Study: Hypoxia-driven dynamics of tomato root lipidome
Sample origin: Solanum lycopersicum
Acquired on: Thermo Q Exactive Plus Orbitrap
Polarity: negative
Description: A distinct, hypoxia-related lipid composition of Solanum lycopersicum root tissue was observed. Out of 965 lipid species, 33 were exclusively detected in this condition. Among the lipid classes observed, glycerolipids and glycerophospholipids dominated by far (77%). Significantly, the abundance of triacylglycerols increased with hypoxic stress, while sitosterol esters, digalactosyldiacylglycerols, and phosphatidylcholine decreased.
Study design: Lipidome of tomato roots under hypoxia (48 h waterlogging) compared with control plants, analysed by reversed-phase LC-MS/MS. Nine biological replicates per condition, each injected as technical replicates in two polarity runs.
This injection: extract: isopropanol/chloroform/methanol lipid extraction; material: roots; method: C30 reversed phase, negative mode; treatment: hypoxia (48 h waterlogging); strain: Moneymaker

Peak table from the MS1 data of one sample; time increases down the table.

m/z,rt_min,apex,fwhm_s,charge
910.623,17.92,8.7e4,8,-
158.981,17.92,5.5e4,8,-
158.990,17.96,8.9e4,9,-
129.018,17.96,6.6e4,49,-
112.945,17.97,1.6e5,4,-
112.980,17.99,1.7e5,21,-
112.946,18.05,1.5e5,10,-
736.571,18.06,1.6e5,10,1
668.583,18.06,1.2e5,10,1
782.561,18.07,1.2e5,10,1
294.950,18.07,6.2e4,61,-
145.086,18.09,7.3e4,495,-
143.034,18.09,6.0e4,92,-
113.023,18.10,2.3e5,9,-
158.990,18.10,9.8e4,6,-
173.925,18.10,8.1e4,72,-
127.039,18.10,7.6e4,8,-
160.934,18.10,6.2e4,64,-
100.924,18.11,1.9e5,44,-
119.923,18.11,5.6e4,12,-
128.034,18.13,6.3e4,326,-
113.024,18.15,1.1e5,3,-
875.666,18.15,9.1e4,13,-
113.925,18.17,3.9e5,9,-
142.928,18.17,3.5e5,25,-
117.924,18.17,7.9e4,94,-
256.906,18.17,6.3e4,11,-
112.945,18.17,1.5e5,4,-
134.920,18.17,8.5e4,41,-
131.914,18.18,1.6e5,117,1
130.928,18.18,1.5e5,81,-
330.857,18.19,5.7e4,16,-
189.920,18.20,4.5e5,159,-
118.923,18.20,3.7e5,15,-
101.932,18.20,2.4e5,97,1
145.930,18.20,1.7e5,169,-
146.921,18.20,1.7e5,32,-
210.916,18.20,1.1e5,17,-
127.039,18.20,6.1e4,13,-
113.925,18.21,3.8e5,8,-
133.922,18.21,3.3e5,60,-
114.933,18.21,2.5e5,44,-
213.910,18.21,1.8e5,24,1
112.980,18.21,1.8e5,8,-
547.362,18.22,1.1e5,17,1
872.637,18.22,7.0e4,11,1
874.663,18.23,1.9e5,13,-
115.924,18.23,5.8e4,35,-
149.936,18.27,3.5e5,29,-
854.591,18.27,2.9e5,15,1
115.879,18.27,5.6e4,12,-
112.945,18.27,1.6e5,1,-
113.024,18.28,1.2e5,3,-
112.946,18.30,1.8e5,9,-
885.642,18.30,1.6e5,13,-
767.585,18.32,4.1e5,11,-
129.018,18.32,6.1e4,5,-
768.588,18.34,1.0e5,12,-
529.462,18.35,2.2e5,12,1
113.023,18.35,2.1e5,5,-
112.980,18.35,1.9e5,13,-
884.639,18.36,3.0e5,11,-
112.980,18.37,1.7e5,10,-
652.586,18.37,7.1e4,10,-
145.049,18.39,2.5e5,441,-
131.034,18.39,1.7e5,30,-
117.018,18.39,1.2e5,27,-
158.990,18.45,1.1e5,21,-
128.034,18.45,7.0e4,95,-
113.925,18.46,3.2e5,9,-
112.980,18.46,1.9e5,9,-
212.849,18.46,5.7e4,13,-
231.931,18.47,2.2e5,55,-
160.891,18.47,6.6e4,21,-
127.039,18.47,5.6e4,6,-
113.024,18.48,8.2e4,4,-
112.946,18.53,1.4e5,8,-
872.638,18.58,3.0e5,12,-
114.988,18.58,1.4e5,351,-
873.642,18.61,1.6e5,12,-
856.652,18.61,8.2e4,11,1
851.604,18.63,7.8e4,9,1
112.980,18.66,2.0e5,18,-
113.023,18.68,2.1e5,4,-
113.925,18.69,3.1e5,6,-
934.691,18.69,5.6e4,8,1
112.945,18.71,1.8e5,8,-
134.893,18.75,3.8e5,4,-
113.925,18.77,3.2e5,3,-
113.024,18.78,1.7e5,2,-
100.924,18.78,1.6e5,11,-
127.039,18.78,6.2e4,12,-
118.923,18.79,2.5e5,9,-
158.990,18.79,1.1e5,37,-
784.586,18.80,2.4e5,9,1
998.721,18.80,9.7e4,9,1
112.946,18.82,1.9e5,7,-
543.478,18.86,2.3e5,12,1
112.980,18.86,2.0e5,18,-
294.950,18.86,7.5e4,24,-
